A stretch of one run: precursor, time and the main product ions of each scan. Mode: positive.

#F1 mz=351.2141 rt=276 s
349.198:100%
351.212:38%
235.130:13%
237.117:12%
249.113:8%
185.106:7%
213.133:7%
93.040:6%
293.093:6%
218.103:6%
221.122:6%
323.841:6%
198.028:6%
281.121:5%

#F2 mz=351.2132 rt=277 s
349.192:100%
351.216:51%
265.147:17%
333.204:17%
93.071:13%
259.123:13%
266.145:13%
131.088:12%
341.193:12%
251.125:11%
257.200:11%
242.979:11%
179.104:11%
279.194:11%

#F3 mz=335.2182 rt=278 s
335.220:100%
333.202:53%
333.165:14%
99.051:13%
150.064:12%
317.301:12%
143.082:11%
147.113:11%
187.995:10%
315.191:10%
83.049:9%
239.112:9%
169.066:9%
195.124:9%

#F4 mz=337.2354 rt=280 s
337.237:100%
335.220:88%
251.091:18%
82.075:14%
111.119:13%
165.093:12%
193.193:12%
327.654:12%
159.088:11%
85.032:10%
92.989:10%
163.141:10%
243.105:10%
292.100:10%

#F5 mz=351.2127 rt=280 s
349.200:100%
351.213:79%
317.131:15%
113.097:13%
249.107:12%
251.991:11%
291.156:11%
333.115:11%
125.022:11%
163.099:11%
190.969:10%
313.020:10%
333.204:9%
293.215:9%

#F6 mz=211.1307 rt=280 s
211.130:100%
207.049:31%
95.052:18%
195.141:15%
177.071:13%
145.016:12%
127.074:12%
96.086:11%
188.068:10%
129.086:10%
154.981:10%
167.104:9%
125.082:9%
175.089:8%

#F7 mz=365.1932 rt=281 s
363.176:100%
85.031:30%
153.055:25%
209.033:24%
223.090:23%
321.150:23%
345.182:23%
270.143:22%
308.125:22%
109.067:22%
155.089:22%
363.273:22%
93.067:21%
192.990:21%

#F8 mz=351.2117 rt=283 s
351.214:100%
349.202:84%
263.164:12%
349.163:11%
122.031:10%
191.103:10%
80.030:10%
130.012:9%
207.132:9%
293.121:9%
298.900:9%
133.086:8%
289.150:8%
329.165:8%

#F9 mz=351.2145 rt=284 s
349.199:100%
165.089:10%
263.165:9%
233.114:9%
327.075:8%
283.084:8%
210.080:8%
329.108:7%
83.046:7%
139.111:7%
238.136:7%
135.097:7%
111.083:7%
164.076:7%

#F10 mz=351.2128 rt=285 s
349.198:100%
351.212:47%
263.163:11%
155.009:9%
253.071:7%
221.070:6%
255.130:6%
259.109:6%
80.024:6%
150.056:6%
303.109:6%
255.037:6%
304.139:6%
349.107:5%

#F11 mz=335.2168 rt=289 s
335.218:100%
333.201:26%
317.210:9%
113.135:6%
95.048:6%
332.714:6%
181.037:5%
256.088:5%
229.072:5%
150.964:5%
299.206:5%
164.060:5%
207.138:5%
169.157:5%

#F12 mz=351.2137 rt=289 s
349.201:100%
333.209:18%
193.081:16%
193.103:13%
126.119:12%
237.109:12%
167.070:12%
331.187:11%
277.131:11%
295.242:11%
97.071:10%
235.124:10%
277.176:10%
316.286:10%

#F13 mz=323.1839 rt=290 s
323.183:100%
321.241:24%
321.199:20%
113.062:19%
193.080:18%
151.071:17%
255.092:13%
138.034:12%
209.075:12%
220.005:12%
305.168:12%
315.030:12%
125.028:11%
175.077:11%

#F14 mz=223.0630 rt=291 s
223.063:100%
159.967:21%
206.201:16%
186.983:15%
182.977:14%
165.089:14%
85.063:13%
201.098:13%
119.048:12%
143.951:12%
177.091:12%
165.126:11%
177.158:11%
221.075:11%

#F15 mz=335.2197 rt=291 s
335.220:100%
333.202:31%
200.125:5%
315.199:5%
207.097:4%
107.067:4%
257.010:4%
324.404:4%
127.036:4%
238.127:4%
193.035:3%
235.166:3%
236.173:3%
319.282:3%

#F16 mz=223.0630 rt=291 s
223.062:100%
209.007:56%
171.101:19%
166.945:17%
200.958:15%
207.240:15%
221.198:15%
147.068:14%
159.970:13%
124.930:12%
200.103:12%
219.011:12%
85.996:11%
135.040:11%

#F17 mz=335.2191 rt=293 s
335.219:100%
333.204:31%
151.067:10%
109.100:7%
317.301:7%
294.049:6%
197.029:5%
248.031:5%
276.969:5%
292.114:5%
113.059:5%
121.103:5%
297.231:5%
185.159:5%

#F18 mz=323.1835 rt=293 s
323.181:100%
321.251:47%
111.043:22%
307.192:20%
170.962:18%
236.962:18%
125.133:17%
235.123:17%
265.136:16%
304.054:16%
321.160:16%
218.125:15%
237.144:15%
213.073:15%

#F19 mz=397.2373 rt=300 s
397.239:100%
395.223:92%
379.323:16%
189.046:13%
327.144:12%
158.981:11%
219.054:11%
229.040:10%
318.083:10%
325.208:10%
191.023:9%
221.111:9%
179.032:8%
75.043:8%

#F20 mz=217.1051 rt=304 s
217.104:100%
199.169:23%
170.968:16%
161.081:13%
135.085:12%
158.038:12%
190.963:12%
179.137:12%
99.077:11%
173.081:9%
208.952:9%
153.015:9%
169.988:9%
186.091:9%

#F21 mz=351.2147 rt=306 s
351.215:100%
349.195:94%
265.176:20%
305.204:19%
124.994:15%
151.098:15%
266.179:15%
331.141:14%
95.084:12%
125.025:12%
177.032:12%
237.102:12%
121.156:11%
179.064:11%

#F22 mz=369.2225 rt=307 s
369.228:100%
367.194:31%
235.150:27%
137.026:27%
239.091:27%
310.078:25%
179.064:24%
123.041:22%
237.089:22%
205.137:20%
155.049:19%
245.005:18%
277.065:18%
119.024:18%

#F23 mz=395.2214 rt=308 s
395.223:100%
323.255:14%
347.218:12%
393.174:12%
326.372:11%
322.179:11%
111.044:10%
334.126:10%
379.316:10%
180.077:10%
81.072:10%
343.142:9%
356.992:9%
140.068:8%

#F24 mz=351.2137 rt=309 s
349.200:100%
351.214:100%
237.108:17%
335.209:16%
307.182:16%
229.967:15%
263.157:15%
333.299:15%
304.062:14%
305.168:13%
210.087:13%
125.062:12%
207.155:12%
209.120:12%

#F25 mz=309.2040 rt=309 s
309.206:100%
307.191:50%
275.206:34%
293.215:32%
211.156:21%
110.066:19%
253.168:19%
247.093:17%
113.060:17%
113.099:17%
216.143:17%
243.047:15%
131.000:14%
79.053:14%

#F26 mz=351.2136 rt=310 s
351.211:100%
349.195:85%
263.163:25%
192.113:15%
291.194:15%
265.186:14%
125.021:12%
224.101:9%
150.064:8%
222.126:8%
237.108:8%
299.213:8%
209.118:8%
216.115:8%

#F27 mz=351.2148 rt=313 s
351.214:100%
349.199:56%
293.207:29%
265.178:24%
263.157:16%
295.182:15%
123.079:12%
279.157:12%
248.101:10%
263.111:10%
242.017:9%
249.152:9%
151.091:9%
349.272:8%

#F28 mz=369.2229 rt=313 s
369.225:100%
367.205:35%
257.015:18%
360.112:18%
151.079:17%
225.011:15%
267.142:15%
165.093:15%
216.117:15%
247.118:15%
249.145:15%
352.221:14%
115.076:14%
263.074:14%

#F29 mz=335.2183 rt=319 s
335.217:100%
333.205:83%
202.102:8%
331.081:7%
201.018:7%
287.164:7%
125.019:6%
184.992:6%
219.139:6%
150.070:6%
230.092:6%
151.071:6%
248.082:6%
251.159:6%

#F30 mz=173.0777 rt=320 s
173.076:100%
156.946:15%
149.018:14%
167.955:13%
164.097:13%
137.122:12%
140.050:12%
170.088:11%
131.111:10%
122.020:9%
116.984:9%
131.035:9%
115.006:8%
155.141:7%

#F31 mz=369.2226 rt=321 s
369.225:100%
367.209:29%
367.254:24%
125.019:20%
329.202:18%
151.075:17%
221.114:17%
230.793:16%
193.077:15%
289.091:15%
165.090:15%
181.080:14%
334.126:14%
289.132:13%

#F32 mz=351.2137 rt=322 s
351.213:100%
349.193:53%
263.160:27%
265.149:15%
209.145:14%
221.115:12%
319.186:10%
115.938:10%
237.142:9%
292.193:9%
291.189:9%
323.054:9%
167.073:8%
232.098:8%

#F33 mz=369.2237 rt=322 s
369.226:100%
167.071:25%
281.177:25%
225.115:24%
209.036:23%
307.193:23%
311.162:19%
282.170:18%
305.126:18%
309.146:17%
233.093:16%
333.281:16%
82.041:15%
239.129:15%

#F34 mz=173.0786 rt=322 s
173.078:100%
150.013:43%
149.932:14%
143.072:13%
168.027:13%
88.085:12%
161.079:12%
148.071:12%
122.019:11%
133.928:11%
144.058:10%
126.000:9%
149.038:6%
155.054:6%

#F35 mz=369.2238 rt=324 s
369.224:100%
367.209:34%
305.120:22%
221.155:17%
221.113:15%
281.182:13%
207.136:12%
259.114:10%
251.188:10%
330.101:10%
283.157:10%
311.068:10%
311.291:10%
148.988:9%

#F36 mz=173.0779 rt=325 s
173.076:100%
150.014:49%
132.091:9%
148.075:7%
112.026:6%
155.101:6%
151.912:6%
100.987:5%

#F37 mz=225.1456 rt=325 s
225.145:100%
134.982:20%
212.156:19%
189.167:19%
165.057:17%
154.062:16%
151.073:16%
171.967:16%
153.020:15%
157.990:15%
113.089:13%
159.973:13%
162.010:13%
207.173:13%

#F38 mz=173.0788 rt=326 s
173.078:100%
150.015:11%
130.992:11%
122.003:10%
154.960:9%
155.141:9%
163.066:8%
97.065:8%
136.120:8%
149.943:7%
168.026:7%
128.976:7%

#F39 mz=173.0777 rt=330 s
173.078:100%
122.015:23%
153.961:21%
150.011:19%
109.025:11%
170.072:10%
171.033:9%
133.006:8%
151.072:8%
132.002:7%
149.939:7%
167.002:7%
168.027:7%
131.971:6%

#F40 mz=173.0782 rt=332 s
173.077:100%
150.010:34%
149.012:16%
149.070:12%
149.938:12%
105.035:9%
151.016:8%
149.032:8%
156.069:8%
167.952:8%
130.086:8%
131.959:7%
99.079:7%
130.026:7%

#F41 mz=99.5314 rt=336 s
88.023:100%
96.012:56%
97.028:49%
87.003:40%
90.945:15%

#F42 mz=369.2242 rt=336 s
369.221:100%
367.207:73%
251.129:27%
281.171:23%
307.142:20%
337.209:19%
241.100:17%
367.258:16%
227.054:16%
214.046:13%
253.098:13%
256.193:13%
139.034:12%
151.073:12%

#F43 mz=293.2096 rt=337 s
293.209:100%
125.021:22%
221.115:17%
275.257:15%
141.057:14%
156.077:13%
218.074:12%
235.132:11%
98.066:11%
134.070:11%
181.986:11%
83.047:10%
119.086:10%
95.048:10%

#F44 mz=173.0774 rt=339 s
173.078:100%
150.012:50%
86.965:27%
131.930:23%
170.818:15%
139.070:14%
167.946:12%
140.952:12%
114.993:11%
148.985:11%
130.032:9%
171.021:8%
137.100:8%
149.943:7%

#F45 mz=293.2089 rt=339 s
293.205:100%
107.069:19%
221.110:19%
291.194:17%
95.085:16%
123.077:15%
167.033:14%
277.192:13%
155.019:13%
163.034:13%
267.941:12%
109.064:12%
205.000:12%
258.053:11%

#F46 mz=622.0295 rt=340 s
622.027:100%
540.003:12%
393.965:10%
475.989:6%
319.238:5%
289.940:5%
312.962:4%
331.954:4%
477.966:4%
226.970:4%
289.893:3%
329.956:3%
212.930:3%
391.972:3%

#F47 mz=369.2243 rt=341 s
369.221:100%
367.207:80%
179.106:36%
150.116:22%
221.114:22%
123.042:20%
191.023:20%
209.114:20%
193.121:18%
238.155:18%
120.861:17%
194.885:16%
186.180:16%
232.068:16%

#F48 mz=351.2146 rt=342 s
351.215:100%
349.189:21%
263.132:19%
251.124:19%
291.191:18%
125.022:14%
153.051:13%
221.120:12%
149.057:10%
194.054:10%
235.131:10%
235.100:9%
291.162:9%
307.183:9%

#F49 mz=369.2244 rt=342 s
369.228:100%
367.211:46%
367.189:35%
367.266:28%
137.058:22%
164.077:18%
199.058:18%
281.176:17%
288.115:16%
125.989:15%
139.036:15%
143.034:15%
321.151:15%
195.139:15%

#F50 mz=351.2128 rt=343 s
351.214:100%
349.204:30%
291.195:21%
263.128:11%
251.128:10%
261.226:9%
265.180:8%
151.098:8%
307.143:8%
205.208:7%
178.098:7%
286.994:7%
291.155:7%
344.657:7%

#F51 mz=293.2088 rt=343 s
293.209:100%
95.087:10%
291.200:9%
247.023:8%
274.222:8%
141.973:8%
217.058:8%
107.073:7%
165.986:7%
147.126:7%
181.150:7%
135.080:7%
181.080:7%
275.261:7%

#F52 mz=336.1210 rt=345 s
336.122:100%
334.207:10%
289.195:5%
222.161:4%
207.100:4%
265.139:4%
331.209:4%
152.042:4%
317.208:3%
150.060:3%
149.057:3%
161.100:3%
296.867:3%
291.192:3%

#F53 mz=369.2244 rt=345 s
369.221:100%
367.215:38%
204.986:25%
177.093:15%
367.165:15%
108.016:14%
179.098:14%
297.135:14%
313.182:14%
135.120:14%
283.144:14%
295.184:14%
357.899:13%
319.099:13%

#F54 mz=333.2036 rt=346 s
333.203:100%
149.058:27%
279.229:13%
317.206:12%
296.233:11%
153.095:10%
239.202:10%
155.050:9%
278.998:9%
199.160:8%
109.103:8%
289.173:8%
151.092:8%
203.019:8%

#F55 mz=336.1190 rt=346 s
336.122:100%
334.205:9%
125.022:9%
207.100:6%
229.032:6%
137.061:5%
153.054:5%
315.139:5%
277.227:4%
152.081:4%
223.120:4%
179.091:4%
193.123:4%
228.171:4%

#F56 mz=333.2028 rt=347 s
333.203:100%
149.058:68%
296.227:21%
261.186:15%
278.221:15%
331.169:15%
143.108:14%
283.092:13%
126.843:13%
137.061:12%
127.115:11%
187.126:11%
195.135:11%
285.019:11%

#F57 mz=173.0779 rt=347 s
173.077:100%
150.014:44%
143.995:11%
113.061:10%
124.048:9%
163.121:9%
155.104:8%
100.971:7%
149.046:7%
164.097:7%
84.958:7%
149.942:6%
149.810:6%
148.978:6%

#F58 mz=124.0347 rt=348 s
83.021:100%
91.027:76%
115.029:69%
100.031:60%
84.964:47%

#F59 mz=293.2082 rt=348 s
293.207:100%
291.201:26%
275.255:10%
107.072:10%
150.104:9%
221.124:9%
172.094:9%
183.118:8%
275.201:8%
276.209:8%
99.047:7%
151.100:7%
177.020:7%
253.038:7%

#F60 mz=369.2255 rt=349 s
369.223:100%
367.214:28%
367.263:22%
279.117:21%
281.174:19%
137.058:18%
263.157:16%
277.158:16%
282.105:16%
180.097:15%
85.102:14%
135.085:14%
207.136:14%
278.080:14%

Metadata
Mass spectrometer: maXis
Run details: run type: blank
Title: CalTech murine model autism study
Tags: mouse, autism, fecal, brain, placenta, intestine
